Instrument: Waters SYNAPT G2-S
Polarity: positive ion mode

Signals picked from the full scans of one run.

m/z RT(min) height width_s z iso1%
376.249 18.13 5.6e2 9 - -
634.321 18.15 9.3e2 18 1 42
360.195 18.15 6.0e2 32 - -
207.032 18.19 9.1e2 17 - -
559.323 18.19 8.5e2 30 - -
398.756 18.19 8.2e2 22 - -
245.066 18.19 7.7e2 20 - -
504.279 18.19 7.5e2 6 - -
162.102 18.19 7.1e2 32 - -
376.733 18.19 7.1e2 10 - -
420.285 18.19 6.4e2 9 - -
301.701 18.19 6.1e2 8 - -
189.480 18.19 6.1e2 26 - -
296.210 18.19 6.1e2 18 - -
572.318 18.19 5.8e2 50 - -
651.297 18.19 5.7e2 51 - -
268.681 18.19 1.3e3 10 - -
387.195 18.19 1.3e3 50 - -
330.206 18.19 1.2e3 8 - -
283.202 18.19 1.0e3 4 - -
239.144 18.19 9.0e2 13 - -
309.709 18.19 8.5e2 23 - -
327.233 18.19 8.1e2 30 - -
393.737 18.19 6.7e2 9 - -
422.236 18.19 6.6e2 13 - -
403.734 18.19 6.6e2 22 - -
263.186 18.19 5.6e2 7 - -
607.059 18.21 9.8e2 6 - -
438.298 18.21 8.2e2 10 - -
307.723 18.21 8.3e2 17 - -
419.304 18.21 7.3e2 13 - -
658.064 18.21 6.1e2 39 - -
516.296 18.21 5.8e2 13 - -
324.707 18.22 1.2e3 46 - -
433.236 18.22 1.1e3 17 - -
499.294 18.22 1.0e3 4 - -
342.230 18.22 9.8e2 18 - -
358.220 18.22 9.6e2 17 - -
240.182 18.22 9.3e2 8 - -
297.715 18.22 9.0e2 4 - -
351.247 18.22 7.8e2 37 - -
398.749 18.22 6.8e2 15 2 76
559.309 18.22 5.8e2 16 - -
366.214 18.22 5.8e2 18 - -
502.292 18.22 5.8e2 20 - -
176.629 18.25 9.0e2 45 - -
355.069 18.25 8.1e2 30 - -
262.699 18.25 7.9e2 15 - -
461.231 18.25 7.6e2 53 - -
268.201 18.25 7.5e2 13 - -
580.352 18.25 6.9e2 10 - -
362.204 18.25 6.7e2 11 - -
241.674 18.26 1.1e3 14 - -
438.295 18.26 1.1e3 20 - -
371.231 18.26 1.1e3 35 - -
365.254 18.26 8.2e2 43 - -
360.225 18.26 8.2e2 13 - -
546.318 18.26 8.2e2 17 - -
407.754 18.26 8.0e2 11 - -
529.304 18.26 7.5e2 46 - -
255.689 18.26 6.7e2 26 - -
357.727 18.26 6.3e2 28 - -
436.253 18.26 6.1e2 11 - -
304.722 18.26 5.9e2 26 - -
313.185 18.27 1.0e3 26 - -
234.113 18.27 9.0e2 20 - -
711.069 18.27 8.2e2 6 - -
192.141 18.27 7.8e2 23 - -
493.276 18.32 1.3e3 10 1 36
266.139 18.32 1.1e3 22 - -
361.179 18.32 1.1e3 46 - -
376.744 18.32 9.8e2 15 - -
359.219 18.32 8.2e2 30 - -
445.234 18.32 7.6e2 16 - -
404.231 18.32 6.5e2 28 - -
279.232 18.35 7.2e2 15 - -
715.063 18.39 8.9e2 16 - -
274.206 18.39 7.0e2 42 - -
560.324 18.39 6.5e2 23 - -
311.690 18.39 6.5e2 23 - -
245.647 18.39 6.3e2 10 - -
373.198 18.39 5.9e2 9 - -
340.047 18.41 7.6e2 34 - -
448.274 18.41 6.9e2 19 - -
512.282 18.41 6.9e2 13 - -
294.670 18.41 6.5e2 26 - -
376.733 18.41 5.7e2 13 - -
249.159 18.41 5.7e2 14 - -
280.671 18.42 1.1e3 33 - -
327.237 18.42 9.1e2 5 - -
389.181 18.42 7.5e2 75 - -
503.290 18.43 1.1e3 26 - -
984.448 18.43 8.8e2 9 - -
239.140 18.43 7.1e2 7 - -
425.238 18.43 8.8e2 17 - -
330.706 18.43 6.7e2 13 - -
302.693 18.43 6.2e2 11 - -
790.588 18.43 6.1e2 14 - -
228.102 18.43 1.2e3 11 - -
245.643 18.43 1.0e3 27 - -
407.752 18.43 9.7e2 6 - -
284.200 18.43 6.9e2 14 - -
503.275 18.47 1.0e3 7 - -
307.720 18.47 9.1e2 7 - -
422.237 18.47 8.5e2 14 - -
401.744 18.47 6.5e2 4 2 74
359.163 18.47 9.2e2 55 - -
227.139 18.47 7.3e2 23 - -
362.205 18.47 6.9e2 14 - -
714.065 18.47 6.2e2 26 - -
351.228 18.48 1.2e3 50 - -
199.162 18.48 9.6e2 4 - -
306.733 18.48 7.7e2 32 - -
488.278 18.48 6.7e2 16 - -
305.188 18.48 6.2e2 16 - -
275.182 18.48 1.1e3 48 - -
323.200 18.48 7.9e2 7 - -
490.263 18.48 7.1e2 25 - -
662.061 18.48 6.4e2 37 - -
516.289 18.48 6.1e2 29 - -
290.705 18.48 6.1e2 8 2 55
244.168 18.48 6.0e2 6 - -
399.240 18.48 6.0e2 1 - -
581.334 18.48 1.1e3 15 - -
607.059 18.48 1.0e3 19 - -
60.081 18.48 8.5e2 26 - -
499.297 18.49 8.8e2 10 - -
599.346 18.49 8.0e2 23 - -
335.342 18.49 6.7e2 31 - -
288.709 18.49 5.8e2 19 - -
393.050 18.54 8.0e2 39 - -
371.100 18.54 6.6e2 10 - -
385.247 18.54 5.9e2 26 - -
379.727 18.54 5.6e2 8 - -
338.050 18.57 8.4e2 42 - -
264.232 18.57 6.6e2 9 - -
344.726 18.57 6.3e2 22 - -
147.097 18.60 6.1e2 26 - -
333.148 18.60 8.0e2 64 - -
479.276 18.64 6.4e2 8 - -
344.225 18.65 1.2e3 24 - -
559.321 18.65 1.1e3 19 - -
171.113 18.65 9.9e2 40 - -
309.326 18.65 8.4e2 4 - -
600.466 18.65 7.1e2 26 - -
560.336 18.65 6.8e2 8 - -
323.217 18.65 6.5e2 8 - -
353.244 18.65 1.2e3 21 - -
359.724 18.65 1.2e3 42 - -
556.440 18.65 1.1e3 48 - -
316.230 18.65 9.2e2 20 - -
398.255 18.65 8.4e2 39 2 63
358.216 18.65 8.3e2 9 - -
504.426 18.65 7.7e2 19 - -
449.245 18.65 7.7e2 14 - -
429.205 18.65 7.4e2 6 - -
435.251 18.65 7.1e2 11 - -
449.265 18.65 7.1e2 16 - -
305.189 18.65 6.2e2 1 - -
582.339 18.65 5.9e2 47 - -
433.207 18.65 5.6e2 3 - -
365.727 18.66 1.3e3 16 - -
433.236 18.66 1.1e3 41 - -
495.062 18.66 7.8e2 40 - -
273.212 18.66 6.5e2 21 - -
361.215 18.66 6.3e2 58 - -
302.193 18.69 1.2e3 4 - -
634.317 18.69 1.0e3 26 1 31
625.361 18.69 5.9e2 63 - -
376.738 18.69 1.1e3 3 - -
225.652 18.69 1.1e3 43 - -
605.062 18.69 8.8e2 28 - -
478.264 18.69 7.7e2 4 - -
603.367 18.69 7.6e2 5 - -
330.208 18.69 7.4e2 3 - -
146.591 18.70 9.6e2 18 - -
403.268 18.70 6.8e2 14 - -
307.728 18.70 6.5e2 21 - -
432.204 18.70 1.3e3 50 - -
503.288 18.70 1.0e3 1 - -
302.214 18.70 9.3e2 6 - -
228.269 18.70 8.8e2 14 - -
292.139 18.70 8.8e2 6 - -
280.673 18.70 8.7e2 54 - -
293.185 18.70 8.4e2 15 - -
221.677 18.70 8.3e2 15 - -
304.723 18.70 8.1e2 9 - -
531.323 18.70 7.1e2 1 - -
245.646 18.70 6.5e2 14 - -
445.293 18.70 6.4e2 16 - -
512.273 18.70 6.2e2 11 - -
345.718 18.71 1.2e3 18 2 68
279.672 18.71 8.2e2 16 - -
660.065 18.71 6.7e2 29 - -
297.199 18.71 6.7e2 6 - -
360.228 18.71 6.7e2 6 - -
439.743 18.71 6.1e2 72 - -
240.233 18.71 9.9e2 28 - -
445.236 18.71 9.7e2 17 - -
1100.650 18.71 9.2e2 10 - -
712.066 18.71 7.4e2 60 - -
560.334 18.71 6.6e2 14 - -
436.255 18.71 6.3e2 31 - -
512.410 18.71 6.1e2 12 - -
281.653 18.77 1.0e3 11 - -
376.734 18.77 8.9e2 16 - -
290.707 18.77 7.4e2 42 - -
1056.622 18.79 8.1e2 12 1 70
360.193 18.79 5.8e2 8 - -
223.064 18.83 1.3e3 27 - -
1013.598 18.83 7.9e2 7 - -
263.185 18.83 6.9e2 12 - -
342.234 18.83 6.5e2 12 - -
626.358 18.83 5.7e2 8 - -
296.258 18.86 6.9e2 29 - -
316.234 18.86 6.0e2 8 - -
968.574 18.88 8.7e2 9 - -
246.223 18.88 6.5e2 5 - -
307.718 18.88 6.2e2 15 - -
1012.598 18.88 1.1e3 13 - -
377.238 18.88 1.0e3 9 - -
609.056 18.88 7.8e2 16 - -
479.241 18.88 7.1e2 22 - -
372.732 18.88 6.1e2 13 - -
493.280 18.90 1.3e3 30 - -
393.286 18.90 1.2e3 22 - -
302.178 18.90 9.9e2 27 - -
330.205 18.90 9.5e2 19 - -
279.233 18.90 7.4e2 7 - -
422.237 18.90 7.0e2 34 - -
371.231 18.91 1.1e3 6 - -
398.256 18.91 1.0e3 20 - -
325.158 18.91 8.2e2 30 - -
376.744 18.91 1.0e3 13 - -
512.278 18.91 1.0e3 13 - -
576.330 18.91 8.1e2 52 - -
552.060 18.91 7.5e2 17 - -
398.750 18.91 7.2e2 9 - -
344.231 18.91 6.4e2 11 - -
264.233 18.91 6.2e2 3 - -
504.280 18.91 6.0e2 25 - -
365.262 18.91 5.9e2 6 - -
449.254 18.91 1.3e3 30 - -
275.180 18.91 1.1e3 11 - -
612.915 18.91 7.5e2 5 - -
445.255 18.91 6.4e2 29 - -
307.725 18.92 8.5e2 10 - -
261.704 18.92 6.9e2 30 - -
293.188 18.92 5.8e2 15 - -
365.728 18.93 1.2e3 12 - -
361.179 18.93 8.9e2 45 - -
309.707 18.93 8.1e2 11 - -
368.725 18.93 7.7e2 12 - -
514.312 18.93 7.7e2 5 - -
268.202 18.93 7.5e2 17 - -
411.268 18.93 5.7e2 6 - -
503.051 18.93 1.0e3 37 - -
365.254 18.93 1.0e3 27 - -
341.242 18.93 9.0e2 10 - -
600.469 18.93 7.1e2 7 - -
330.706 18.93 7.0e2 14 - -
644.494 18.93 6.6e2 30 - -
590.901 18.93 5.7e2 7 - -
379.730 18.94 1.3e3 12 - -
358.220 18.94 9.1e2 22 - -
398.756 18.94 8.6e2 10 - -
341.713 18.94 8.6e2 7 - -
221.030 18.94 8.2e2 79 - -
283.699 18.94 8.1e2 11 - -
1162.764 18.94 8.0e2 3 - -
307.701 18.94 7.7e2 9 - -
612.411 18.94 6.5e2 9 - -
200.128 18.94 6.2e2 12 - -
215.106 18.99 1.2e3 10 - -
294.669 18.99 7.7e2 17 - -
197.639 18.99 7.5e2 85 - -
713.070 18.99 6.3e2 13 - -
490.260 18.99 5.9e2 11 - -
280.670 19.02 1.0e3 25 - -
330.721 19.02 6.3e2 10 - -
329.731 19.02 6.1e2 10 - -
546.373 19.02 5.8e2 12 - -
327.233 19.05 1.0e3 39 - -
399.246 19.05 6.6e2 34 - -
614.241 19.05 6.3e2 13 - -
239.144 19.07 9.3e2 9 - -
848.628 19.07 6.3e2 10 - -
340.748 19.08 1.1e3 14 - -
347.163 19.08 1.1e3 35 - -
576.331 19.08 7.2e2 30 - -
986.660 19.08 6.9e2 11 - -
714.062 19.08 6.6e2 52 - -
410.255 19.08 6.5e2 9 - -
297.201 19.08 6.2e2 2 - -
296.209 19.08 6.1e2 24 - -
1030.686 19.08 6.0e2 9 - -
280.155 19.08 8.7e2 12 - -
432.253 19.08 7.9e2 16 - -
724.336 19.08 6.9e2 11 - -
560.332 19.08 6.2e2 10 - -
436.747 19.08 5.8e2 26 - -
372.731 19.08 5.7e2 5 - -
307.720 19.10 1.2e3 7 - -
373.740 19.10 9.4e2 10 - -
216.069 19.10 8.9e2 8 - -
380.749 19.10 7.7e2 37 - -
503.291 19.10 7.6e2 12 1 48
245.646 19.10 7.4e2 13 - -
284.200 19.10 7.3e2 14 - -
391.053 19.10 7.0e2 25 - -
559.306 19.11 7.3e2 4 - -
419.262 19.11 7.2e2 10 - -
503.274 19.13 7.2e2 23 - -
529.302 19.13 5.8e2 33 - -
330.253 19.14 1.1e3 108 - -
309.711 19.14 1.1e3 36 - -
311.187 19.14 9.7e2 9 - -
275.184 19.14 9.6e2 31 - -
713.066 19.14 9.0e2 25 - -
306.733 19.14 8.1e2 20 - -
310.707 19.14 7.2e2 19 - -
341.352 19.14 6.5e2 77 - -
157.975 19.14 6.2e2 101 - -
479.272 19.14 6.2e2 10 - -
404.234 19.14 6.1e2 4 - -
1196.083 19.14 5.7e2 14 - -
572.317 19.14 5.7e2 25 - -
493.282 19.14 1.1e3 11 - -
240.182 19.14 1.0e3 31 - -
531.320 19.14 8.2e2 12 - -
351.223 19.14 8.1e2 5 - -
302.680 19.14 7.6e2 4 - -
297.082 19.14 7.4e2 81 - -
479.277 19.14 6.6e2 38 - -
355.368 19.14 6.5e2 12 - -
301.701 19.14 6.4e2 5 - -
504.279 19.14 6.1e2 7 - -
360.194 19.14 6.0e2 17 - -
315.137 19.14 5.8e2 60 - -
365.240 19.15 1.0e3 10 - -
376.739 19.15 9.8e2 25 - -
449.248 19.15 9.2e2 14 - -
450.048 19.15 7.5e2 8 - -
1194.092 19.15 6.5e2 8 - -
282.051 19.15 5.7e2 34 - -
344.726 19.15 5.6e2 1 2 68
371.100 19.16 1.1e3 27 - -
365.735 19.16 9.8e2 25 - -
299.306 19.16 8.9e2 12 - -
169.626 19.16 7.8e2 40 - -
490.259 19.16 6.9e2 6 - -
288.710 19.16 6.1e2 46 - -
331.251 19.16 5.9e2 8 - -
274.206 19.21 8.0e2 30 - -
344.231 19.21 6.6e2 6 - -
232.168 19.29 6.6e2 41 - -
399.251 19.35 1.3e3 11 1 35
660.061 19.35 6.2e2 22 - -
410.261 19.40 1.3e3 18 - -
268.198 19.40 7.0e2 7 - -
609.056 19.40 6.0e2 61 - -
262.698 19.40 5.8e2 37 - -
719.444 19.43 1.1e3 17 2 94
741.454 19.43 7.8e2 16 - -
240.690 19.43 7.5e2 13 - -
468.786 19.47 1.3e3 11 - -
579.353 19.47 1.2e3 16 - -
600.467 19.47 1.0e3 38 - -
964.571 19.47 9.7e2 11 - -
310.213 19.47 8.6e2 27 - -
393.737 19.50 7.4e2 33 - -
261.705 19.50 7.0e2 37 - -
309.712 19.50 6.5e2 39 - -
600.867 19.54 8.3e2 16 2 75
163.076 19.54 7.4e2 13 - -
365.215 19.54 6.6e2 16 - -
365.239 19.57 9.5e2 16 - -
1008.605 19.57 8.7e2 20 1 69
522.831 19.63 1.3e3 9 - -
460.783 19.63 1.2e3 9 2 52
376.239 19.63 8.4e2 19 - -
482.795 19.63 7.8e2 16 - -
504.809 19.63 6.1e2 16 - -
1045.544 19.63 5.9e2 11 - -
491.804 19.63 5.8e2 18 - -
941.521 19.69 8.2e2 9 - -
919.537 19.69 8.1e2 16 - -
957.491 19.69 7.2e2 11 - -
493.290 19.69 6.6e2 42 - -
906.668 19.69 6.0e2 9 - -
258.115 19.73 5.7e2 35 - -
600.468 19.76 1.1e3 22 - -
307.716 19.76 8.3e2 45 2 63
358.221 19.76 7.4e2 52 - -
311.689 19.76 6.5e2 16 - -
310.709 19.76 5.6e2 35 - -
230.249 19.80 1.2e3 30 - -
672.409 19.80 1.1e3 7 - -
503.289 19.80 1.0e3 23 - -
490.264 19.80 7.6e2 25 - -
